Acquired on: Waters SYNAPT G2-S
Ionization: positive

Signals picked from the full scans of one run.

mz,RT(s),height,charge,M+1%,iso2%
864.687,674,2.7e2,-,-,-
761.598,674,2.7e2,-,-,-
593.417,675,5.4e3,1,38,13
577.442,675,2.8e3,1,41,-
572.487,675,1.9e3,1,46,-
448.378,675,7.8e2,-,-,-
495.355,675,5.4e2,-,-,-
871.704,675,4.5e2,-,-,-
350.254,675,3.6e2,-,-,-
717.508,675,3.5e2,-,-,-
838.774,675,3.4e2,-,-,-
313.273,675,3.2e2,-,-,-
686.553,675,3.0e2,-,-,-
638.393,675,2.7e2,-,-,-
867.676,675,2.5e2,-,-,-
383.315,676,1.4e3,1,28,-
700.570,676,5.6e2,1,42,-
539.373,676,4.0e2,-,-,-
614.482,676,3.5e2,-,-,-
483.218,676,3.4e2,-,-,-
748.556,676,3.4e2,-,-,-
187.125,676,2.6e2,-,-,-
836.763,677,5.4e2,1,59,-
439.194,677,3.9e2,-,-,-
594.366,677,3.3e2,-,-,-
736.549,677,2.9e2,-,-,-
855.741,677,2.9e2,-,-,-
418.263,677,2.6e2,-,-,-
810.754,679,1.1e3,-,-,-
845.696,679,1.0e3,1,59,-
803.649,679,7.3e2,-,-,-
595.425,679,6.9e2,-,-,-
544.454,679,6.5e2,-,-,-
721.506,679,6.4e2,1,72,-
823.755,679,6.3e2,-,-,-
841.670,679,5.7e2,1,61,-
794.719,679,5.7e2,-,-,-
539.379,679,5.2e2,-,-,-
551.327,679,5.2e2,-,-,-
874.781,679,5.1e2,-,-,-
843.693,679,5.0e2,-,-,-
551.503,679,5.0e2,-,-,-
801.691,679,4.9e2,-,-,-
809.739,679,4.8e2,-,-,-
705.514,679,4.6e2,-,-,-
883.708,679,4.5e2,-,-,-
783.723,679,4.3e2,-,-,-
740.676,679,4.2e2,-,-,-
337.104,679,4.1e2,-,-,-
731.499,679,4.0e2,-,-,-
870.702,679,3.9e2,-,-,-
215.126,679,3.9e2,-,-,-
570.455,679,3.9e2,-,-,-
806.720,679,3.8e2,-,-,-
598.626,679,3.6e2,-,-,-
844.674,679,3.5e2,-,-,-
368.426,679,3.5e2,-,-,-
790.642,679,3.5e2,-,-,-
675.517,679,3.4e2,-,-,-
442.300,679,3.2e2,-,-,-
698.592,679,3.1e2,-,-,-
813.697,679,3.1e2,-,-,-
710.592,679,3.0e2,-,-,-
468.389,679,2.9e2,-,-,-
599.414,679,2.8e2,-,-,-
818.725,679,2.7e2,-,-,-
787.676,679,2.5e2,-,-,-
701.409,680,7.3e3,1,42,18
772.525,680,1.4e3,1,54,-
831.678,680,9.2e2,-,-,-
920.739,680,5.6e2,-,-,-
726.535,680,5.3e2,-,-,-
898.767,680,4.7e2,-,-,-
708.511,680,4.6e2,-,-,-
745.530,680,3.8e2,-,-,-
850.792,680,3.6e2,-,-,-
705.542,680,3.4e2,-,-,-
825.762,680,3.2e2,-,-,-
920.705,680,2.9e2,-,-,-
393.296,680,2.7e2,-,-,-
717.567,680,2.6e2,-,-,-
640.586,681,4.4e3,1,50,13
664.534,681,1.6e3,-,-,-
607.390,681,8.8e2,1,42,-
680.478,681,7.0e2,-,-,-
733.520,681,5.4e2,-,-,-
269.099,681,5.2e2,-,-,-
495.263,681,3.7e2,-,-,-
801.633,681,3.6e2,-,-,-
681.491,681,3.4e2,-,-,-
952.726,681,3.2e2,-,-,-
551.369,681,2.9e2,-,-,-
163.098,681,2.6e2,-,-,-
731.484,681,2.6e2,-,-,-
693.529,682,1.7e3,2,85,-
732.505,682,9.1e2,-,-,-
818.669,682,5.2e2,-,-,-
682.514,682,4.7e2,-,-,-
720.530,682,4.5e2,-,-,-
829.681,682,3.6e2,-,-,-
919.716,682,3.5e2,-,-,-
656.490,682,2.9e2,-,-,-
621.355,682,2.8e2,-,-,-
870.638,682,2.6e2,-,-,-
621.362,683,5.4e2,-,-,-
770.560,683,4.6e2,-,-,-
849.769,683,4.0e2,-,-,-
820.650,683,3.7e2,-,-,-
723.486,683,2.5e2,-,-,-
814.575,684,1.3e3,1,43,-
921.731,684,4.6e2,-,-,-
557.403,684,3.1e2,-,-,-
393.297,684,3.0e2,-,-,-
583.404,684,2.9e2,-,-,-
749.562,684,2.7e2,-,-,-
787.620,684,2.6e2,-,-,-
485.301,685,2.9e3,1,38,-
469.328,685,2.8e3,1,26,-
732.514,685,7.4e2,-,-,-
566.389,685,6.0e2,-,-,-
815.708,685,5.3e2,-,-,-
665.387,685,3.4e2,-,-,-
483.344,685,3.2e2,-,-,-
407.337,685,3.0e2,-,-,-
172.094,685,2.7e2,-,-,-
149.023,685,2.6e2,-,-,-
802.698,685,2.5e2,-,-,-
230.248,686,1.2e3,-,-,-
610.576,686,8.4e2,1,38,-
705.503,686,5.5e2,-,-,-
857.696,686,5.4e2,-,-,-
842.706,686,3.8e2,-,-,-
666.602,687,7.2e2,-,-,-
871.721,687,4.9e2,-,-,-
865.673,687,3.0e2,-,-,-
839.655,687,2.7e2,-,-,-
313.186,687,2.5e2,-,-,-
689.485,688,5.8e2,-,-,-
804.656,688,3.5e2,-,-,-
859.719,688,3.5e2,-,-,-
863.630,688,2.7e2,-,-,-
786.541,688,2.5e2,-,-,-
505.182,689,7.6e2,-,-,-
844.685,689,4.7e2,-,-,-
897.739,689,4.6e2,-,-,-
990.779,689,3.9e2,-,-,-
499.317,689,3.6e2,-,-,-
512.378,689,3.6e2,-,-,-
799.670,689,2.7e2,-,-,-
881.754,689,2.7e2,-,-,-
728.604,689,2.5e2,-,-,-
920.725,691,5.7e2,-,-,-
895.721,691,4.0e2,-,-,-
801.643,691,3.9e2,-,-,-
199.181,691,3.8e2,-,-,-
867.686,691,3.7e2,-,-,-
793.593,691,3.0e2,-,-,-
683.509,691,3.0e2,-,-,-
856.711,691,2.6e2,-,-,-
628.497,691,2.6e2,-,-,-
841.660,692,5.4e2,1,58,-
919.699,692,4.4e2,-,-,-
828.704,692,3.4e2,-,-,-
856.722,692,3.2e2,-,-,-
672.528,692,3.1e2,-,-,-
947.751,692,3.1e2,-,-,-
764.557,693,3.0e3,1,48,-
790.572,693,1.8e3,1,44,-
553.390,693,1.6e3,-,-,-
569.362,693,1.4e3,-,-,-
531.406,693,1.4e3,-,-,-
876.799,693,5.2e2,-,-,-
672.539,693,4.2e2,-,-,-
483.221,693,3.1e2,-,-,-
549.488,693,2.7e2,-,-,-
451.172,693,2.7e2,-,-,-
233.078,693,2.5e2,-,-,-
839.285,693,2.5e2,-,-,-
776.534,694,5.4e2,-,-,-
667.606,694,4.3e2,-,-,-
900.803,694,3.8e2,-,-,-
686.561,694,2.9e2,-,-,-
795.725,694,2.9e2,-,-,-
870.739,694,2.8e2,-,-,-
670.560,694,2.7e2,-,-,-
788.636,694,2.7e2,-,-,-
677.473,694,2.7e2,-,-,-
621.453,694,2.7e2,-,-,-
896.717,694,2.6e2,-,-,-
845.696,695,9.2e2,-,-,-
850.781,695,7.3e2,-,-,-
825.767,695,6.0e2,-,-,-
919.710,695,5.9e2,-,-,-
834.752,695,4.2e2,-,-,-
909.702,695,4.1e2,-,-,-
820.638,695,4.0e2,-,-,-
862.784,695,3.9e2,-,-,-
853.722,695,3.9e2,-,-,-
773.569,695,3.8e2,-,-,-
442.300,695,3.5e2,-,-,-
792.708,695,3.4e2,-,-,-
414.267,695,3.2e2,-,-,-
964.767,695,3.0e2,-,-,-
668.620,695,3.0e2,-,-,-
790.635,695,3.0e2,-,-,-
914.677,695,2.9e2,1,83,-
769.712,695,2.9e2,-,-,-
883.718,695,2.7e2,-,-,-
877.651,695,2.6e2,-,-,-
194.117,695,2.5e2,-,-,-
255.065,696,3.4e2,-,-,-
1019.771,697,6.4e3,1,64,20
327.253,697,5.7e3,1,24,-
1035.745,697,3.2e3,-,-,-
621.362,697,3.7e2,-,-,-
771.558,697,3.3e2,-,-,-
826.700,697,2.9e2,-,-,-
816.589,698,1.9e3,1,74,20
127.112,698,4.9e2,-,-,-
837.771,698,4.7e2,-,-,-
846.752,698,3.3e2,-,-,-
841.675,698,2.8e2,-,-,-
783.725,698,2.8e2,-,-,-
195.123,698,2.6e2,-,-,-
884.752,698,2.6e2,-,-,-
809.564,698,2.5e2,-,-,-
689.534,698,2.5e2,-,-,-
838.568,698,2.5e2,-,-,-
791.576,699,7.0e2,-,-,-
489.286,699,5.6e2,-,-,-
851.785,699,4.3e2,-,-,-
133.063,699,3.2e2,-,-,-
869.689,699,3.1e2,-,-,-
994.734,699,3.0e2,-,-,-
939.691,699,2.7e2,-,-,-
273.167,699,2.7e2,-,-,-
441.300,700,5.7e2,-,-,-
638.554,700,3.3e2,-,-,-
855.665,700,2.5e2,-,-,-
898.767,700,2.5e2,-,-,-
808.744,701,3.8e2,-,-,-
820.653,701,3.3e2,-,-,-
692.620,701,3.0e2,-,-,-
841.717,701,3.0e2,-,-,-
867.675,701,2.8e2,-,-,-
626.659,703,3.4e3,1,51,-
365.135,703,6.5e2,-,-,-
726.539,703,5.7e2,-,-,-
522.593,703,3.8e2,-,-,-
722.550,704,1.6e3,2,73,-
271.060,704,8.5e2,-,-,-
733.527,704,4.8e2,-,-,-
871.737,704,4.3e2,-,-,-
301.075,704,3.8e2,-,-,-
654.602,704,3.2e2,-,-,-
473.304,704,2.8e2,-,-,-
820.726,704,2.6e2,-,-,-
817.597,705,9.7e2,-,-,-
815.655,705,4.7e2,-,-,-
950.714,705,4.5e2,-,-,-
733.512,705,4.5e2,-,-,-
685.432,705,3.3e2,-,-,-
748.555,705,2.5e2,-,-,-
570.595,706,2.5e3,1,43,-
815.702,706,2.7e2,-,-,-
689.484,707,6.6e2,-,-,-
831.669,707,4.7e2,-,-,-
761.567,707,3.4e2,-,-,-
810.626,707,3.1e2,-,-,-
799.681,707,2.8e2,-,-,-
683.511,707,2.8e2,-,-,-
789.600,707,2.7e2,-,-,-
628.664,707,2.7e2,-,-,-
171.149,708,5.9e2,-,-,-
550.342,708,5.0e2,-,-,-
552.634,708,3.3e2,-,-,-
783.721,708,3.0e2,-,-,-
482.403,708,2.8e2,-,-,-
731.578,708,2.7e2,-,-,-
835.755,708,2.6e2,-,-,-
430.973,709,4.9e2,-,-,-
870.709,709,4.1e2,-,-,-
814.584,709,3.8e2,-,-,-
787.677,709,2.9e2,-,-,-
901.805,709,2.8e2,-,-,-
645.464,710,5.6e2,-,-,-
791.585,710,4.3e2,-,-,-
766.603,710,3.7e2,-,-,-
368.424,710,2.9e2,-,-,-
718.508,710,2.7e2,-,-,-
951.717,710,2.6e2,-,-,-
816.707,710,2.6e2,-,-,-
701.528,710,2.5e2,-,-,-
351.017,711,1.0e3,-,-,-
401.237,711,8.0e2,-,-,-
857.696,711,7.2e2,-,-,-
843.691,711,6.4e2,-,-,-
848.766,711,6.2e2,-,-,-
808.735,711,6.0e2,-,-,-
811.755,711,5.5e2,-,-,-
838.780,711,5.4e2,-,-,-
537.487,711,4.9e2,-,-,-
859.709,711,4.8e2,-,-,-
827.708,711,4.5e2,1,60,-
891.669,711,4.2e2,-,-,-
872.716,711,4.2e2,-,-,-
827.649,711,4.1e2,1,62,-
908.702,711,3.8e2,-,-,-
445.256,711,3.7e2,-,-,-
691.487,711,3.6e2,-,-,-
808.585,711,3.5e2,-,-,-
870.739,711,3.5e2,-,-,-
702.535,711,3.2e2,-,-,-
442.300,711,3.1e2,-,-,-
836.636,711,3.1e2,-,-,-
577.328,711,3.0e2,-,-,-
773.661,711,3.0e2,-,-,-
811.590,711,2.8e2,-,-,-
690.477,711,2.7e2,-,-,-
754.686,711,2.7e2,-,-,-
445.263,712,8.2e2,-,-,-
304.299,712,8.1e2,1,33,-
782.594,712,7.4e2,-,-,-
906.685,712,5.5e2,1,58,-
724.611,712,5.0e2,-,-,-
745.539,712,4.7e2,-,-,-
598.628,712,4.1e2,-,-,-
621.449,712,3.0e2,-,-,-
495.357,712,2.9e2,-,-,-
356.283,712,2.6e2,-,-,-
803.655,712,2.5e2,-,-,-
764.561,713,6.7e2,-,-,-
855.683,713,6.1e2,1,70,-
782.721,713,5.5e2,-,-,-
870.649,713,4.9e2,-,-,-
864.672,713,4.1e2,-,-,-
780.706,713,3.4e2,-,-,-
813.691,713,3.4e2,-,-,-
787.625,713,3.1e2,-,-,-
714.587,713,3.1e2,-,-,-
561.361,713,3.0e2,-,-,-
879.736,713,3.0e2,-,-,-
813.638,713,2.9e2,-,-,-
818.637,713,2.7e2,-,-,-
668.616,713,2.7e2,-,-,-
714.582,715,4.3e2,-,-,-
720.517,715,4.2e2,-,-,-
732.498,715,3.7e2,-,-,-
731.521,715,3.3e2,-,-,-
173.079,715,3.2e2,-,-,-
863.646,715,3.1e2,-,-,-
509.455,715,2.7e2,-,-,-
946.750,715,2.6e2,1,88,-
899.779,715,2.6e2,-,-,-
696.582,716,3.2e2,-,-,-
885.728,716,2.6e2,-,-,-
862.660,717,5.2e2,1,72,-
836.766,717,5.0e2,-,-,-
871.658,717,2.9e2,-,-,-
906.697,717,2.9e2,-,-,-
802.695,717,2.7e2,-,-,-
783.572,718,7.4e2,-,-,-
469.329,718,5.4e2,1,43,-
686.555,718,4.2e2,-,-,-
172.094,718,3.2e2,-,-,-
829.652,718,3.1e2,-,-,-
351.100,718,2.9e2,-,-,-
814.588,719,5.8e2,-,-,-
761.564,719,5.7e2,-,-,-
601.429,719,4.3e2,-,-,-
533.301,719,3.7e2,-,-,-
822.662,719,3.7e2,-,-,-
748.545,719,3.4e2,-,-,-
788.630,719,3.3e2,-,-,-
291.141,719,3.3e2,-,-,-
577.450,719,3.2e2,-,-,-
833.688,719,2.8e2,-,-,-
830.731,719,2.8e2,-,-,-
795.718,719,2.7e2,-,-,-
863.633,719,2.5e2,-,-,-
187.145,719,2.5e2,-,-,-
688.482,720,1.1e3,-,-,-
726.531,720,5.7e2,1,54,-
682.509,720,5.4e2,-,-,-
551.502,720,5.1e2,-,-,-
841.674,720,4.6e2,-,-,-
654.603,720,4.4e2,-,-,-
923.744,720,3.8e2,-,-,-
827.622,720,3.6e2,-,-,-
350.254,720,3.1e2,-,-,-
414.269,720,3.0e2,-,-,-
908.690,720,2.9e2,-,-,-
825.763,720,2.8e2,-,-,-
746.536,720,2.7e2,-,-,-
836.647,720,2.7e2,-,-,-
849.775,720,2.6e2,-,-,-
759.552,720,2.5e2,-,-,-
782.568,721,1.7e3,-,-,-
871.711,721,5.7e2,-,-,-
744.549,721,2.9e2,-,-,-
